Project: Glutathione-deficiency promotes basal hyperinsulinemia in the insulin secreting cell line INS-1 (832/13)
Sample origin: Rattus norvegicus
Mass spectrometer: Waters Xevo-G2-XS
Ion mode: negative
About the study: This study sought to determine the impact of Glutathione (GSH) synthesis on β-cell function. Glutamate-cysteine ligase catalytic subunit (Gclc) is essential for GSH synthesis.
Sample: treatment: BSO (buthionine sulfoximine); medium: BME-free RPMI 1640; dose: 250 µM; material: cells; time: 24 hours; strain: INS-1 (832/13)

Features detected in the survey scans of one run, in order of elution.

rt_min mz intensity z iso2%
2.76 235.074 6.6e3 - -
2.76 285.123 6.0e3 - -
2.76 535.353 5.7e3 - -
2.77 558.568 1.5e4 - -
2.77 713.560 1.4e4 1 -
2.77 763.550 1.0e4 - -
2.77 765.557 8.3e3 - -
2.77 303.232 5.4e3 - -
2.77 281.247 1.6e4 1 -
2.77 283.263 1.5e4 1 -
2.77 898.553 9.7e3 1 -
2.77 715.575 7.3e3 - -
2.77 431.148 7.0e3 1 -
2.77 764.534 5.8e3 - -
2.78 894.559 1.4e4 - -
2.78 251.078 1.0e4 - -
2.78 663.567 8.1e3 1 -
2.78 749.512 7.5e3 1 -
2.78 748.503 6.5e3 - -
2.78 895.567 2.3e4 1 -
2.78 307.109 9.7e3 - -
2.79 556.556 2.2e4 - -
2.79 473.143 6.8e3 - -
2.79 616.280 4.8e3 - -
2.79 687.542 6.2e4 1 -
2.79 737.535 5.2e4 1 33
2.79 908.542 3.5e4 - -
2.79 735.518 2.4e4 1 -
2.79 506.553 1.9e4 - -
2.79 935.568 1.2e4 1 -
2.79 937.582 9.7e3 - -
2.79 899.567 6.1e3 - -
2.80 685.528 3.5e4 1 -
2.80 870.556 2.9e4 - -
2.80 897.568 1.4e4 - -
2.80 748.505 7.7e3 - -
2.80 377.083 5.1e3 - -
2.80 544.315 2.2e4 1 32
2.81 867.540 4.2e4 1 -
2.81 494.324 1.9e4 1 -
2.81 723.500 9.0e3 1 -
2.81 232.925 6.7e3 - -
2.81 820.546 5.2e3 - -
2.82 907.535 7.5e4 - -
2.82 248.973 1.2e4 - -
2.82 869.551 6.4e4 - -
2.82 376.079 2.7e4 - -
2.82 747.499 1.6e4 - -
2.82 378.077 8.9e3 - -
2.82 884.218 7.5e3 - -
2.82 884.840 6.7e3 - -
2.82 914.578 4.9e3 - -
2.83 911.565 7.9e4 1 19
2.83 542.302 1.0e4 1 -
2.83 332.058 7.9e3 - -
2.83 709.503 6.0e3 - -
2.83 267.063 5.5e3 - -
2.83 278.975 5.0e3 - -
2.84 884.081 2.5e4 1 -
2.84 832.512 2.4e4 - -
2.84 255.232 1.6e4 1 -
2.84 899.552 5.6e3 - -
2.84 810.529 5.4e4 1 -
2.84 480.530 3.9e4 - -
2.84 530.533 3.5e4 - -
2.84 843.537 2.6e4 1 -
2.84 886.098 2.5e4 1 -
2.84 806.497 1.4e4 - -
2.84 480.708 9.8e3 - -
2.84 809.516 9.8e3 - -
2.84 342.077 7.2e3 1 -
2.84 540.176 6.7e3 - -
2.84 878.559 6.5e3 - -
2.84 530.721 6.4e3 - -
2.84 841.525 5.5e3 1 -
2.85 871.545 4.2e4 1 24
2.85 879.507 7.0e3 1 -
2.85 706.172 5.1e3 - -
2.86 582.236 1.0e4 1 57
2.86 588.259 6.2e3 1 59
2.86 492.309 8.5e3 - -
2.87 119.035 5.2e4 1 -
2.87 699.495 8.2e3 - -
2.88 855.504 5.5e4 1 -
2.88 857.815 5.2e4 1 3
2.88 808.512 2.3e4 - -
2.88 527.294 1.4e4 - -
2.88 858.054 1.1e4 - -
2.88 162.271 1.0e4 - -
2.88 500.503 9.2e3 - -
2.88 332.915 7.2e3 - -
2.88 157.035 5.4e3 - -
2.88 516.286 1.2e4 1 33
2.88 782.498 1.1e4 - -
2.88 845.540 9.0e3 - -
2.88 432.312 5.3e3 - -
2.89 466.293 1.2e4 - -
2.89 560.235 7.5e3 - -
2.90 860.536 7.3e4 - -
2.90 538.265 2.3e4 1 -
2.90 784.512 6.5e3 - -
2.90 478.515 5.6e3 - -
2.90 830.492 5.1e3 - -
2.91 498.259 6.8e3 1 -
2.91 943.505 5.0e3 1 46
2.91 659.465 6.7e3 1 -
2.92 861.548 6.6e4 - -
2.92 502.275 4.4e4 1 -
2.92 536.249 1.3e4 1 -
2.92 758.498 6.9e3 - -
2.92 234.929 6.6e3 - -
2.93 199.952 1.3e4 - -
2.93 283.263 5.0e3 - -
2.93 831.504 2.9e4 - -
2.93 232.925 1.2e4 - -
2.93 248.970 9.7e3 - -
2.93 829.487 9.4e3 - -
2.93 242.962 9.3e3 - -
2.93 356.915 6.0e3 1 -
2.93 362.893 5.8e3 - -
2.93 847.532 5.8e3 1 -
2.94 197.956 2.7e4 - -
2.94 302.928 2.3e4 - -
2.94 464.311 2.0e4 - -
2.94 330.917 1.6e4 1 -
2.94 379.907 9.5e3 - -
2.94 200.951 9.0e3 - -
2.94 282.956 7.7e3 - -
2.94 275.933 6.0e3 - -
2.94 381.904 5.2e3 - -
2.94 602.300 1.1e4 1 -
2.94 552.307 1.1e4 1 -
2.94 298.069 6.6e3 1 -
2.94 406.901 6.2e3 1 -
2.94 318.887 4.9e3 - -
2.95 476.276 3.3e4 1 -
2.95 604.309 7.9e3 1 -
2.95 314.905 9.6e3 - -
2.96 578.300 4.9e4 1 44
2.96 462.297 1.5e4 1 -
2.96 529.305 1.4e4 - -
2.96 307.109 1.1e4 1 -
2.96 510.235 6.8e3 1 46
2.97 398.264 1.1e4 - -
2.97 934.584 6.5e3 1 -
2.97 936.594 5.7e3 - -
2.98 910.572 2.0e4 - -
2.98 805.486 1.2e4 - -
2.98 912.584 1.0e4 - -
2.99 807.503 3.0e4 - -
2.99 436.281 2.5e4 1 -
2.99 908.563 1.2e4 - -
2.99 450.261 1.8e4 1 -
2.99 301.931 1.1e4 - -
2.99 306.098 7.4e3 - -
2.99 344.974 6.1e3 - -
3.00 310.093 9.5e3 - -
3.00 544.314 6.2e3 - -
3.00 494.323 6.0e3 - -
3.00 346.069 1.8e4 1 -
3.00 950.576 1.2e4 1 -
3.01 554.299 4.2e4 1 -
3.01 504.308 3.7e4 1 -
3.01 952.591 1.4e4 1 -
3.01 232.925 1.3e4 - -
3.01 248.973 8.5e3 - -
3.02 928.593 2.8e4 1 16
3.02 264.090 1.5e4 - -
3.02 926.576 2.0e4 1 -
3.02 924.560 1.5e4 1 -
3.02 348.066 6.1e3 - -
3.02 255.232 5.9e3 - -
3.02 480.532 4.9e3 - -
3.03 265.046 7.8e3 - -
3.03 292.206 5.9e3 - -
3.04 528.287 3.5e4 1 -
3.04 900.559 9.7e3 1 -
3.06 524.277 2.5e4 1 -
3.06 296.099 9.0e3 - -
3.07 500.276 6.0e4 1 -
3.07 362.894 5.3e3 1 -
3.07 140.256 6.1e4 - -
3.07 257.924 2.8e4 - -
3.07 749.510 8.3e3 1 27
3.07 440.870 4.9e3 - -
3.08 95.933 4.9e4 - -
3.08 837.547 4.5e4 1 25
3.08 276.930 2.4e4 - -
3.08 380.905 2.0e4 - -
3.08 259.921 2.0e4 - -
3.08 140.768 2.0e4 - -
3.08 318.932 7.1e3 - -
3.08 96.940 7.3e3 - -
3.09 810.528 5.4e4 1 -
3.09 502.270 1.2e4 - -
3.09 478.293 3.9e4 - -
3.10 893.555 1.3e4 1 -
3.10 258.056 8.2e3 - -
3.10 224.067 8.1e3 - -
3.11 812.542 1.9e4 1 19
3.11 895.567 1.4e4 1 -
3.11 782.495 9.0e3 1 -
3.11 869.553 3.6e4 1 -
3.11 937.581 7.7e3 1 27
3.11 935.566 6.5e3 1 -
3.12 907.534 3.6e4 1 -
3.12 867.539 2.4e4 1 -
3.12 476.275 9.6e3 1 -
3.13 786.527 1.5e4 1 -
3.13 784.511 7.1e3 1 -
3.13 911.562 6.8e4 1 24
3.13 883.838 5.7e4 1 -
3.13 886.098 3.3e4 1 -
3.13 843.539 2.1e4 1 -
3.13 943.499 1.4e4 1 46
3.13 886.238 1.3e4 - -
3.13 884.077 1.2e4 - -
3.13 989.524 9.0e3 1 29
3.13 941.489 6.8e3 1 -
3.14 452.276 3.5e4 1 -
3.14 788.543 9.2e3 1 17
3.14 758.496 8.0e3 1 -
3.14 979.465 6.9e3 1 64
3.14 871.540 3.4e4 1 31
3.14 760.514 1.6e4 1 14
3.15 302.928 2.1e4 - -
3.15 404.940 1.0e4 - -
3.15 235.074 8.1e3 - -
3.15 857.815 3.8e4 - -
3.15 855.505 3.1e4 1 -
3.15 189.033 9.4e3 - -
3.15 450.261 7.7e3 1 -
3.15 858.054 6.3e3 - -
3.15 845.530 5.2e3 - -
3.16 915.472 5.2e3 1 66
3.16 732.482 5.1e3 1 -
3.17 860.535 5.5e4 - -
3.17 262.091 8.9e3 - -
3.17 829.490 6.1e3 1 -
3.18 829.483 6.2e3 1 -
3.18 295.106 4.9e3 - -
3.18 831.501 2.2e4 - -
3.18 847.532 5.8e3 1 39
3.18 234.929 4.9e3 - -
3.19 398.263 1.2e4 1 -
3.19 402.042 8.6e3 - -
3.20 254.209 2.0e4 - -
3.20 327.265 1.2e4 1 -
3.20 243.169 5.6e3 - -
3.20 255.212 3.8e4 - -
3.20 261.054 1.4e4 - -
3.20 805.486 1.3e4 - -
3.20 227.066 6.5e3 - -
3.21 807.503 5.0e4 1 -
3.21 277.186 1.9e4 - -
3.21 265.049 1.7e4 - -
3.21 276.181 1.3e4 - -
3.21 366.066 1.0e4 - -
3.22 265.046 1.8e4 - -
3.24 779.472 6.7e3 1 25
3.24 248.021 9.9e3 - -
3.25 266.034 1.9e4 - -
3.25 473.144 1.3e4 1 -
3.27 271.165 9.3e3 - -
3.27 272.163 7.2e3 - -
3.27 156.041 8.2e3 - -
3.28 314.902 6.7e3 - -
3.28 188.083 1.6e4 - -
3.28 175.017 7.7e3 - -
3.28 256.958 7.3e3 - -
3.28 668.437 6.0e3 1 -
3.29 224.104 1.3e4 - -
3.29 387.166 5.1e3 - -
3.29 308.140 2.6e4 1 -
3.29 388.106 1.0e4 1 40
3.30 265.043 5.3e3 - -
3.31 318.204 6.1e3 - -
3.32 237.090 1.2e4 - -
3.32 674.386 8.5e3 1 -
3.33 514.284 4.8e4 1 8
3.34 282.956 9.5e3 - -
3.34 277.104 1.5e4 - -
3.34 336.897 1.1e4 - -
3.35 180.052 1.8e4 - -
3.35 138.029 9.7e3 - -
3.35 360.934 7.9e3 - -
3.35 292.891 7.1e3 - -
3.35 276.103 9.7e3 - -
3.35 275.090 7.1e3 - -
3.35 217.061 5.9e3 - -
3.36 130.888 4.8e4 1 -
3.36 448.520 3.3e4 - -
3.36 553.122 1.2e4 1 38
3.36 256.962 8.5e3 - -
3.36 314.102 7.2e3 - -
3.36 448.691 7.0e3 - -
3.36 181.051 5.0e3 - -
3.37 128.890 4.1e4 - -
3.37 274.879 9.1e3 - -
3.37 254.072 4.9e3 - -
3.37 238.186 1.9e4 - -
3.37 132.884 1.8e4 - -
3.38 235.146 2.2e4 - -
3.38 218.091 1.4e4 - -
3.38 293.151 9.1e3 1 -
3.38 308.201 2.9e4 - -
3.38 307.196 2.1e4 - -
3.38 306.193 6.6e3 - -
3.39 365.163 2.1e4 1 10
3.39 154.946 2.1e4 - -
3.39 189.052 5.6e3 - -
3.39 260.069 1.8e4 - -
3.39 270.218 8.9e3 - -
3.39 699.215 6.0e3 1 -
3.39 359.167 5.0e3 - -
3.40 168.013 2.6e4 1 -
3.40 350.185 1.3e4 - -
3.40 313.236 8.9e3 - -
3.40 256.142 7.7e3 - -
3.40 329.258 7.5e3 - -
3.40 178.017 5.8e3 - -
3.40 176.040 5.7e3 - -
3.40 328.256 5.6e3 - -
3.40 360.272 5.0e3 - -
3.40 287.143 7.4e4 - -
3.40 124.990 4.1e4 - -
3.40 297.077 2.7e4 - -
3.40 153.998 2.1e4 - -
3.40 158.027 2.0e4 - -
3.40 300.038 1.4e4 - -
3.40 257.142 1.4e4 - -
3.40 278.162 1.4e4 - -
3.40 258.099 1.3e4 - -
3.40 226.039 1.3e4 - -
3.40 106.979 1.3e4 - -
3.40 337.061 1.0e4 1 42
3.40 309.101 1.0e4 - -
3.40 456.208 1.0e4 1 -
3.40 79.956 8.5e3 - -
3.40 597.302 8.5e3 - -
3.40 250.089 8.1e3 - -
3.40 227.069 6.7e3 - -
3.40 236.023 6.6e3 - -
3.40 343.210 6.1e3 - -
3.40 626.366 5.8e3 1 -
3.40 208.028 5.8e3 - -
3.40 124.007 5.2e3 - -
3.41 225.172 8.2e4 - -
3.41 224.168 3.9e4 - -
3.41 284.042 2.6e4 - -
3.41 297.074 2.1e4 - -
3.41 224.064 1.9e4 - -
3.41 329.092 1.6e4 1 -
3.41 137.986 1.2e4 - -
3.41 252.088 8.7e3 - -
3.41 488.091 7.6e3 - -
3.41 210.015 8.2e4 1 -
3.42 302.927 8.3e3 1 22
3.42 221.994 5.4e3 - -
3.42 257.924 4.3e4 - -
3.42 276.930 4.2e4 - -
3.42 259.921 3.2e4 - -
3.42 330.917 3.1e4 1 42
3.42 300.968 2.4e4 - -
3.42 260.919 2.1e4 - -
3.42 222.990 2.1e4 - -
3.42 373.102 1.6e4 1 -
3.42 442.140 1.4e4 1 43
3.42 540.176 1.1e4 - -
3.42 252.940 7.8e3 - -
3.42 496.398 7.0e3 1 -
3.42 471.137 6.8e3 - -
3.43 371.103 4.5e4 - -
3.43 312.907 4.5e4 - -
3.43 293.181 1.4e4 - -
3.43 380.905 1.3e4 - -
3.43 311.911 1.0e4 - -
3.43 275.936 9.9e3 - -
3.43 194.047 9.8e3 - -
3.43 292.178 8.4e3 - -
3.43 282.956 7.5e3 - -
3.43 404.941 7.3e3 - -
3.43 277.929 7.1e3 - -
3.43 329.922 6.9e3 - -
3.43 360.934 6.7e3 - -
3.43 379.907 6.1e3 - -
3.43 214.913 2.5e4 1 12
3.43 172.956 2.1e4 1 -
3.43 253.067 1.4e4 - -
3.43 400.101 1.2e4 1 -
3.43 256.958 1.0e4 - -
3.43 221.128 8.9e3 - -
3.44 232.925 5.0e4 - -
3.44 250.980 1.1e4 - -
3.44 300.066 8.8e3 - -
3.44 196.996 8.2e3 - -
3.44 268.900 6.2e3 - -
3.45 407.278 5.7e4 1 -
3.45 314.905 2.0e4 - -
3.45 243.134 1.0e4 - -
